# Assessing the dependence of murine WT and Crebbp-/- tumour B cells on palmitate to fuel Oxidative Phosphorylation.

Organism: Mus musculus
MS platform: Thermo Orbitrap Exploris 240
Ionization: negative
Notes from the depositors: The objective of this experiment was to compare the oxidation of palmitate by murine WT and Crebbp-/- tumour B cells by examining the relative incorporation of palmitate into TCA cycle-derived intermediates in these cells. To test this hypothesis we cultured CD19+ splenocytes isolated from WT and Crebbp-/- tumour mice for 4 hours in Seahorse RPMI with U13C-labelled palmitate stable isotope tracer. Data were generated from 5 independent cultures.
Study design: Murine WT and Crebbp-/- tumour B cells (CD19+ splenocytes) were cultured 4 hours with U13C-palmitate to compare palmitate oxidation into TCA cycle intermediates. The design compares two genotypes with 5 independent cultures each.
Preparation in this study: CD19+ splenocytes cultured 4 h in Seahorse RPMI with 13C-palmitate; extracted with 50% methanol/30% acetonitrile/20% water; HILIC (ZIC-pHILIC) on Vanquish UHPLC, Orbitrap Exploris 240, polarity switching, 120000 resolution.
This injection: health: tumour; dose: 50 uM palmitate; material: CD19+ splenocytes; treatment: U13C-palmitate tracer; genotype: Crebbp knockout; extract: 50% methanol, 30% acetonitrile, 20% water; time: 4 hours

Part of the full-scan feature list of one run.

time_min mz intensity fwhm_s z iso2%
0.23 94.981 9.7e5 8 - -
0.38 169.098 8.3e5 7 - -
0.41 94.981 9.9e5 9 - -
0.42 80.965 8.9e5 7 - -
0.44 237.124 7.3e5 18 - -
0.49 80.965 8.7e5 7 - -
0.52 81.046 2.0e6 16 - -
0.55 166.054 6.6e6 17 - -
0.55 94.981 9.8e5 11 - -
0.55 169.098 8.4e5 11 - -
0.60 81.046 2.0e6 6 - -
0.60 163.062 1.4e6 15 - -
0.63 81.046 2.0e6 8 - -
0.70 166.054 6.8e6 10 - -
0.75 81.046 2.0e6 5 - -
0.76 163.062 1.4e6 7 - -
0.76 94.981 9.7e5 10 - -
0.81 166.054 6.8e6 13 - -
0.83 81.046 1.9e6 14 - -
0.87 94.981 9.7e5 7 - -
0.87 169.098 8.5e5 9 - -
0.89 237.124 7.4e5 10 - -
0.91 163.062 1.4e6 11 - -
0.94 80.965 9.1e5 34 - -
0.95 169.098 8.5e5 6 - -
1.02 169.098 9.0e5 5 - -
1.08 166.054 7.0e6 11 - -
1.08 81.046 1.9e6 10 - -
1.08 94.981 9.6e5 11 - -
1.10 163.062 1.4e6 11 - -
1.19 834.529 6.5e6 7 1 23
1.19 747.518 3.0e6 17 - -
1.19 838.561 1.3e6 7 1 14
1.19 773.534 9.8e5 14 - -
1.19 465.304 8.2e5 8 1 -
1.21 885.550 1.0e7 7 1 15
1.21 786.529 2.6e6 8 1 21
1.21 883.534 2.5e6 10 1 -
1.21 857.519 2.0e6 9 1 -
1.21 810.529 2.0e6 7 1 26
1.21 806.498 1.1e6 8 1 -
1.22 135.093 1.8e6 19 - -
1.22 760.514 1.1e6 7 1 -
1.24 746.513 2.6e6 22 - -
1.24 762.508 2.0e6 18 1 -
1.24 748.528 1.6e6 22 1 -
1.24 655.422 1.4e6 11 1 -
1.24 325.184 1.3e6 11 1 -
1.24 764.525 1.1e6 19 - -
1.24 94.981 9.3e5 9 - -
1.24 772.529 7.2e5 17 - -
1.25 265.148 2.3e6 9 1 -
1.25 766.540 1.9e6 23 1 -
1.25 163.062 1.5e6 8 - -
1.25 311.169 1.5e6 10 1 5
1.25 790.540 1.3e6 18 1 -
1.25 738.508 1.3e6 19 1 -
1.25 788.524 1.1e6 16 1 -
1.27 298.943 1.7e6 8 - -
1.28 697.291 4.1e6 11 1 10
1.28 281.249 1.4e6 12 1 24
1.30 271.287 6.5e6 10 - -
1.30 842.555 2.2e6 19 1 -
1.30 209.085 1.4e6 10 1 -
1.30 868.571 1.4e6 20 1 -
1.30 866.555 8.5e5 18 - -
1.30 774.545 8.2e5 23 - -
1.30 270.283 7.6e5 11 - -
1.31 818.556 3.4e6 20 1 -
1.31 251.096 2.0e6 7 1 7
1.31 283.253 9.9e5 9 - -
1.33 750.545 1.2e6 23 - -
1.34 202.079 3.8e6 21 1 -
1.34 844.571 1.7e6 21 1 -
1.34 792.539 1.7e6 19 1 -
1.34 311.296 1.3e6 16 1 -
1.34 80.965 9.7e5 9 - -
1.36 820.571 3.9e6 21 1 15
1.36 283.260 2.6e6 14 - -
1.36 870.587 9.0e5 21 1 -
1.37 157.123 1.3e6 8 - -
1.37 329.270 9.5e5 16 - -
1.37 239.060 9.4e5 12 - -
1.39 255.233 2.0e8 16 1 1
1.39 283.264 1.3e8 16 1 2
1.39 227.202 3.0e6 16 - -
1.39 163.062 1.8e6 7 - -
1.39 846.587 1.4e6 22 - -
1.39 269.249 1.2e6 18 1 -
1.39 347.280 1.0e6 16 1 14
1.39 279.124 7.5e5 12 1 -
1.40 413.197 1.3e6 13 - -
1.40 393.278 9.5e5 13 1 27
1.40 713.574 8.3e5 13 1 13
1.42 255.229 2.9e6 16 1 -
1.42 695.564 1.7e6 14 1 11
1.42 157.123 1.3e6 6 - -
1.42 357.301 9.9e5 16 1 -
1.42 667.532 8.7e5 14 1 15
1.43 723.595 8.0e5 14 1 20
1.45 80.965 9.5e5 4 - -
1.45 205.160 9.0e5 16 1 -
1.46 806.592 8.5e5 20 1 -
1.46 763.560 7.8e5 16 1 -
1.48 165.041 1.5e6 7 1 11
1.49 584.357 4.3e6 10 1 7
1.49 166.054 3.8e6 10 - -
1.49 255.242 8.5e5 10 - -
1.51 556.326 7.5e6 9 1 6
1.53 135.093 1.5e6 7 - -
1.54 81.046 2.3e6 18 - -
1.54 171.103 9.9e5 5 - -
1.56 237.124 2.6e6 6 1 2
1.59 183.082 1.1e8 4 1 1
1.59 182.076 4.3e6 5 1 9
1.59 139.093 1.7e6 4 1 -
1.59 367.172 1.1e6 3 1 -
1.60 310.130 1.1e6 6 1 -
1.63 80.965 1.5e6 26 - -
1.65 166.054 7.9e6 8 - -
1.65 169.098 2.5e6 6 1 -
1.68 94.981 1.1e6 14 - -
1.76 170.997 7.3e5 36 - -
1.77 94.981 1.2e6 16 - -
1.85 75.009 2.3e7 5 - -
1.85 184.086 1.8e6 6 - -
1.86 75.009 2.8e7 4 - -
1.88 75.009 3.3e7 5 - -
1.91 75.009 3.8e7 4 - -
1.91 183.082 1.9e7 6 - -
1.91 81.046 1.3e6 14 - -
1.91 91.022 8.9e5 22 - -
1.96 75.009 4.5e7 7 1 -
1.97 166.054 6.8e6 5 - -
2.02 75.009 5.4e7 6 1 -
2.02 91.022 9.8e5 10 1 3
2.05 81.046 1.8e6 8 - -
2.05 135.093 1.7e6 6 - -
2.08 98.949 9.1e5 3 - -
2.10 75.009 5.4e7 3 1 1
2.11 75.009 5.4e7 3 1 1
2.14 94.981 1.1e6 11 - -
2.16 75.009 5.3e7 4 - -
2.19 75.009 5.2e7 10 - -
2.19 186.104 1.1e6 23 - -
2.19 149.108 8.7e5 19 - -
2.22 135.093 2.6e6 10 - -
2.22 157.123 1.0e6 18 - -
2.24 81.046 3.2e6 11 - -
2.24 98.949 2.1e6 10 - -
2.27 76.012 1.1e6 4 - -
2.31 200.119 9.6e5 23 - -
2.33 81.046 5.2e6 7 - -
2.34 157.123 2.1e6 7 - -
2.34 176.010 9.3e5 6 - -
2.36 135.093 4.1e6 8 - -
2.36 186.104 1.6e6 7 - -
2.36 149.108 1.4e6 8 1 -
2.37 75.009 3.9e7 11 - -
2.40 149.108 1.7e6 4 1 -
2.42 166.054 5.5e6 6 - -
2.42 135.093 5.0e6 4 1 -
2.42 157.123 2.4e6 17 1 -
2.42 163.062 1.7e6 20 - -
2.42 176.010 1.3e6 5 1 -
2.42 200.119 1.2e6 7 - -
2.45 81.046 6.4e6 18 - -
2.47 186.104 2.2e6 6 - -
2.47 94.981 1.4e6 22 - -
2.48 237.124 1.1e6 10 - -
2.51 200.119 1.5e6 6 - -
2.56 166.054 9.1e6 8 1 5
2.56 763.561 9.4e5 9 1 14
2.57 186.104 2.6e6 6 1 -
2.57 129.019 8.3e5 25 - -
2.59 200.119 1.7e6 6 1 -
2.59 238.108 9.0e5 20 1 -
2.61 556.326 9.6e6 4 1 6
2.61 584.357 7.6e6 4 1 6
2.61 237.124 6.1e6 6 1 1
2.61 171.066 1.7e6 4 - -
2.61 115.076 1.5e6 4 - -
2.61 480.310 1.1e6 4 1 -
2.61 110.025 9.7e5 4 - -
2.62 183.082 4.9e8 3 - -
2.62 182.076 1.9e7 3 - -
2.62 81.046 4.9e6 6 - -
2.62 202.079 4.9e6 4 1 -
2.62 135.093 4.3e6 16 - -
2.62 185.087 3.5e6 3 - -
2.62 87.045 1.7e6 3 - -
2.62 157.051 1.2e6 4 - -
2.62 209.046 1.0e6 3 - -
2.62 157.087 9.6e5 4 - -
2.62 452.278 7.7e5 3 - -
2.62 226.108 7.7e5 3 - -
2.62 185.082 7.6e5 4 - -
2.62 409.236 7.5e5 4 - -
2.62 421.214 7.4e5 3 - -
2.64 394.170 1.8e6 4 - -
2.64 163.062 1.7e6 142 - -
2.77 166.054 7.0e6 5 - -
2.84 87.009 7.8e5 7 1 6
2.85 81.046 2.1e6 14 - -
2.85 94.981 1.5e6 15 - -
2.88 180.058 7.9e5 5 - -
2.93 178.051 1.1e6 8 1 -
2.93 180.058 9.2e5 4 - -
3.04 94.981 1.6e6 11 - -
3.06 81.046 2.0e6 7 - -
3.07 166.054 6.9e6 7 - -
3.09 80.965 8.7e5 12 - -
3.13 81.046 2.0e6 8 - -
3.17 166.018 1.8e6 11 1 5
3.17 168.025 7.5e5 10 - -
3.18 135.093 1.7e6 14 - -
3.26 80.965 8.4e5 14 - -
3.28 81.046 2.0e6 12 - -
3.29 166.054 7.0e6 9 - -
3.29 94.981 1.9e6 15 - -
3.31 81.046 2.0e6 4 - -
3.37 94.981 2.0e6 4 - -
3.37 89.024 1.7e6 7 - -
3.42 94.981 2.0e6 5 - -
3.43 166.054 7.1e6 5 - -
3.43 89.024 2.2e6 4 - -
3.43 81.046 2.1e6 5 - -
3.48 89.024 2.3e6 9 1 6
3.48 170.997 7.5e5 59 - -
3.49 94.981 2.1e6 6 - -
3.49 81.046 2.0e6 5 - -
3.51 186.104 8.6e5 27 - -
3.53 81.046 2.0e6 4 - -
3.56 94.981 2.2e6 5 - -
3.56 80.965 8.2e5 12 - -
3.63 164.072 7.8e5 7 1 -
3.65 135.093 1.7e6 17 - -
3.65 186.104 8.5e5 4 - -
3.74 81.046 2.0e6 5 - -
3.76 166.054 7.1e6 14 - -
3.76 186.104 8.4e5 17 - -
3.79 81.046 2.0e6 8 - -
3.96 80.965 8.5e5 30 - -
3.98 81.046 2.1e6 6 - -
3.98 135.093 1.8e6 33 - -
3.99 94.981 2.5e6 5 - -
4.04 237.091 1.2e7 16 1 5
4.04 448.179 1.3e6 18 1 9
4.05 411.057 1.4e6 16 1 11
4.09 166.054 6.4e6 9 - -
4.09 186.104 8.7e5 151 - -
4.15 128.035 2.6e6 10 - -
4.19 128.035 2.7e6 9 1 10
4.24 81.046 2.1e6 7 - -
4.26 94.981 2.5e6 9 - -
4.29 130.087 1.0e6 8 1 -
4.35 94.981 2.7e6 13 - -
4.35 169.098 7.4e5 47 - -
4.38 94.981 2.5e6 5 - -
4.41 166.054 6.9e6 7 - -
4.41 135.093 1.7e6 4 - -
4.41 169.098 7.9e5 4 - -
4.47 81.046 2.1e6 6 - -
4.49 135.093 1.7e6 5 - -
4.51 94.981 2.7e6 14 - -
4.55 81.046 2.1e6 18 - -
4.57 166.054 7.1e6 6 - -
4.57 135.093 1.7e6 6 - -
4.58 169.098 8.8e5 10 - -
4.65 94.981 2.8e6 4 - -
4.65 81.046 2.1e6 10 - -
4.65 169.098 9.1e5 4 - -
4.69 94.981 2.8e6 6 - -
4.71 166.054 7.0e6 8 - -
4.71 169.098 8.9e5 12 - -
4.71 130.087 8.9e5 11 1 -
4.82 166.054 7.0e6 8 - -
4.86 170.997 9.4e5 56 - -
4.91 170.997 9.4e5 8 1 -
4.94 81.046 2.0e6 21 - -
4.97 135.093 1.6e6 80 - -
5.00 166.054 7.1e6 11 - -
5.02 169.098 8.2e5 12 - -
5.10 170.997 8.8e5 7 - -
5.11 169.098 8.2e5 5 - -
5.14 94.981 2.9e6 15 - -
5.19 80.965 8.4e5 28 - -
5.19 169.098 8.4e5 7 - -
5.21 203.083 8.1e5 14 1 -
5.22 163.062 1.4e6 21 - -
5.22 170.997 8.6e5 8 - -
5.22 172.958 7.8e5 4 - -
5.24 81.046 1.8e6 8 - -
5.27 166.054 7.4e6 13 - -
5.28 94.981 2.9e6 3 - -
5.33 166.054 7.2e6 4 - -
5.33 94.981 2.9e6 13 - -
5.36 169.098 8.8e5 14 - -
5.38 80.965 8.2e5 7 - -
5.46 163.062 1.4e6 11 - -
5.46 172.958 1.0e6 18 - -
5.49 166.054 7.7e6 11 - -
5.58 94.981 3.0e6 17 - -
5.58 169.098 9.1e5 6 - -
5.60 166.054 8.0e6 9 - -
5.60 172.958 1.0e6 7 - -
5.60 170.997 9.5e5 18 - -
5.64 124.122 8.4e5 6 - -
5.66 169.098 8.7e5 7 - -
5.69 124.122 1.7e6 3 - -
5.69 170.997 1.0e6 4 - -
5.71 94.981 2.8e6 5 - -
5.72 233.078 9.3e5 10 1 -
5.74 94.981 2.9e6 23 - -
5.74 81.046 1.5e6 4 - -
5.74 172.958 1.0e6 11 - -
5.74 169.098 8.7e5 4 - -
5.75 170.997 1.3e6 4 1 5
5.78 124.122 3.4e6 10 1 -
5.80 170.997 1.3e6 4 - -
5.81 163.062 1.4e6 28 - -
5.88 80.917 1.0e6 12 - -
5.88 78.919 9.3e5 12 - -
5.94 166.054 7.4e6 8 - -
5.97 81.046 1.5e6 5 - -
6.00 163.062 1.3e6 5 - -
6.02 172.958 9.9e5 17 - -
6.03 94.981 2.9e6 9 - -
6.06 114.056 2.1e6 10 1 8
6.08 94.981 2.8e6 5 - -
6.10 208.935 8.5e5 4 - -
6.13 163.062 1.3e6 45 - -
6.19 96.970 2.3e6 5 - -
6.22 170.997 1.1e6 25 - -
6.23 96.970 4.1e6 3 - -
6.23 226.996 2.2e6 17 1 36
6.25 210.932 2.4e6 7 - -
6.28 197.808 1.8e6 4 - -
6.28 195.811 1.3e6 4 - -
6.28 199.805 8.7e5 4 - -
6.28 288.909 8.6e5 12 - -
6.28 237.124 8.3e5 55 - -
6.28 417.180 7.8e5 12 1 37
6.30 208.935 6.2e6 14 - -
6.30 210.932 2.7e6 7 - -
6.30 286.912 1.8e6 12 - -
6.31 98.967 2.5e6 8 - -
6.31 135.030 1.0e6 10 1 -
6.34 330.919 2.4e6 16 1 43
6.34 312.908 2.0e6 13 1 44
6.34 169.098 1.5e6 16 - -
6.37 96.970 7.6e6 6 - -
6.37 246.057 7.4e6 27 1 38
6.37 94.925 9.4e5 24 - -
6.39 92.928 1.2e6 14 - -
6.39 180.067 1.1e6 9 1 -
6.40 196.065 1.3e6 26 1 5
6.43 98.967 3.7e6 6 - -
6.45 287.052 3.0e6 7 1 8
6.50 96.970 9.8e6 6 - -
6.54 96.970 1.2e7 7 1 41
6.60 211.001 1.3e6 7 1 -
6.62 96.970 9.7e6 6 - -
6.62 210.932 1.9e6 3 - -
6.64 209.934 7.5e5 7 1 39
6.65 208.935 6.6e6 7 - -
6.65 286.912 1.9e6 7 - -
6.65 288.909 8.5e5 7 - -
6.67 170.997 8.5e5 20 1 -
6.70 226.996 2.6e6 10 1 35
6.71 94.981 2.4e6 28 - -
6.73 80.965 1.0e6 80 - -
6.74 217.048 3.1e6 5 - -
6.76 166.054 6.0e6 9 - -
6.78 94.981 2.7e6 7 - -
6.79 219.045 1.3e6 9 1 -
6.81 163.062 1.4e6 10 - -
6.82 181.072 4.9e6 10 1 1
6.84 81.046 1.2e6 26 - -
6.87 166.054 6.9e6 6 - -
6.87 80.965 1.1e6 34 - -
6.90 94.981 2.8e6 6 - -
6.96 166.054 7.2e6 29 1 5
6.98 94.981 3.0e6 12 - -
6.99 172.958 1.7e6 17 - -
7.09 118.051 9.2e5 4 - -
7.12 118.051 2.6e6 3 - -
7.16 118.051 3.4e6 7 1 -
7.16 94.981 2.7e6 5 - -
7.16 292.016 7.6e5 10 1 7
7.18 116.929 8.0e5 4 - -
7.19 298.114 3.5e6 10 1 2
7.24 215.033 1.4e6 13 - -
7.24 194.906 9.7e5 4 - -
7.27 172.958 7.8e5 7 - -
7.29 124.007 7.2e6 3 - -
7.29 170.997 9.0e5 45 - -
7.32 297.973 8.8e5 9 - -
7.33 335.095 1.8e6 21 1 1
7.35 124.007 1.9e7 5 - -
